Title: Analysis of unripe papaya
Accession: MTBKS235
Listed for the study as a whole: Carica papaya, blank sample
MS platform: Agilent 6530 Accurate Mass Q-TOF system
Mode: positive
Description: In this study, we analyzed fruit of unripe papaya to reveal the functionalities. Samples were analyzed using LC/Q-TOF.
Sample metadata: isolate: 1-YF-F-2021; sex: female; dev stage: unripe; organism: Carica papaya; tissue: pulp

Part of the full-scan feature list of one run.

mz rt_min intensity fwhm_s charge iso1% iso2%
223.991 43.34 2.5e3 2 - - -
214.917 43.35 2.2e3 2 - - -
152.037 43.35 1.8e3 11 - - -
239.131 43.35 1.6e3 4 - - -
255.941 43.37 1.9e3 4 - - -
128.024 43.37 1.6e3 15 - - -
214.917 43.39 1.9e3 1 - - -
255.938 43.40 2.0e3 3 - - -
163.074 43.43 1.7e3 7 - - -
163.131 43.44 2.7e3 12 - - -
223.988 43.44 2.6e3 22 - - -
239.966 43.45 1.6e3 3 - - -
182.967 43.48 2.4e3 3 1 21 -
182.973 43.49 1.9e3 2 - - -
214.913 43.49 2.3e3 13 - - -
239.126 43.49 1.7e3 7 - - -
140.959 43.49 1.6e3 16 - - -
239.965 43.49 1.7e3 16 - - -
151.949 43.54 1.7e3 13 - - -
163.075 43.58 1.8e3 23 - - -
182.970 43.59 2.1e3 5 - - -
239.125 43.59 1.6e3 4 - - -
255.938 43.61 2.3e3 11 - - -
105.955 43.62 3.0e3 71 - - -
214.916 43.64 1.8e3 4 - - -
239.130 43.64 1.6e3 6 - - -
149.952 43.66 3.6e3 23 - - -
198.940 43.67 2.1e3 27 - - -
182.972 43.68 1.8e3 2 - - -
163.132 43.71 2.4e3 12 - - -
146.980 43.72 2.4e3 69 - - -
121.051 43.73 2.0e3 2 - - -
182.971 43.75 2.2e3 2 - - -
922.010 43.78 4.2e3 4 - - -
127.024 43.79 5.4e3 54 - - -
153.949 43.80 1.8e3 22 - - -
149.952 43.82 4.0e3 54 - - -
214.914 43.82 1.7e3 4 - - -
163.133 43.84 2.2e3 4 - - -
121.051 43.84 1.8e3 4 - - -
182.975 43.86 2.4e3 22 - - -
151.950 43.87 2.3e3 35 - - -
223.991 43.87 2.1e3 2 - - -
144.982 43.89 4.6e3 82 - - -
168.051 43.89 3.2e3 23 - - -
255.940 43.91 2.7e3 9 - - -
158.973 43.95 2.3e3 2 - - -
255.937 43.98 2.0e3 4 - - -
163.132 44.02 2.4e3 15 - - -
153.949 44.02 1.7e3 19 - - -
182.977 44.05 2.6e3 5 - - -
182.972 44.07 2.0e3 6 - - -
198.941 44.15 1.6e3 2 - - -
168.050 44.16 3.1e3 26 - - -
182.975 44.20 2.5e3 4 - - -
255.939 44.22 2.6e3 36 - - -
922.010 44.23 1.7e3 3 - - -
112.007 44.24 2.3e3 38 - - -
182.979 44.25 2.3e3 1 - - -
140.956 44.27 1.7e3 7 - - -
182.976 44.28 2.2e3 6 - - -
922.010 44.29 5.8e3 1 1 24 -
223.988 44.32 2.5e3 49 - - -
128.024 44.32 1.7e3 34 - - -
922.010 44.33 5.1e3 3 - - -
142.999 44.33 2.7e3 2 - - -
121.051 44.33 2.7e3 3 - - -
146.981 44.35 1.6e3 6 - - -
158.970 44.37 2.9e3 48 - - -
198.939 44.39 1.7e3 10 - - -
214.914 44.40 2.2e3 28 - - -
153.949 44.40 1.7e3 26 - - -
152.036 44.41 1.7e3 35 - - -
182.977 44.42 2.2e3 12 - - -
140.954 44.54 2.1e3 16 - - -
168.051 44.58 3.3e3 9 - - -
97.969 44.62 3.2e3 72 - - -
182.976 44.62 2.1e3 3 - - -
140.955 44.65 2.2e3 5 - - -
214.914 44.65 1.6e3 7 - - -
182.978 44.66 2.1e3 2 - - -
182.973 44.76 2.0e3 2 - - -
223.988 44.84 2.5e3 17 - - -
121.051 44.84 1.7e3 2 - - -
182.978 44.88 2.4e3 7 - - -
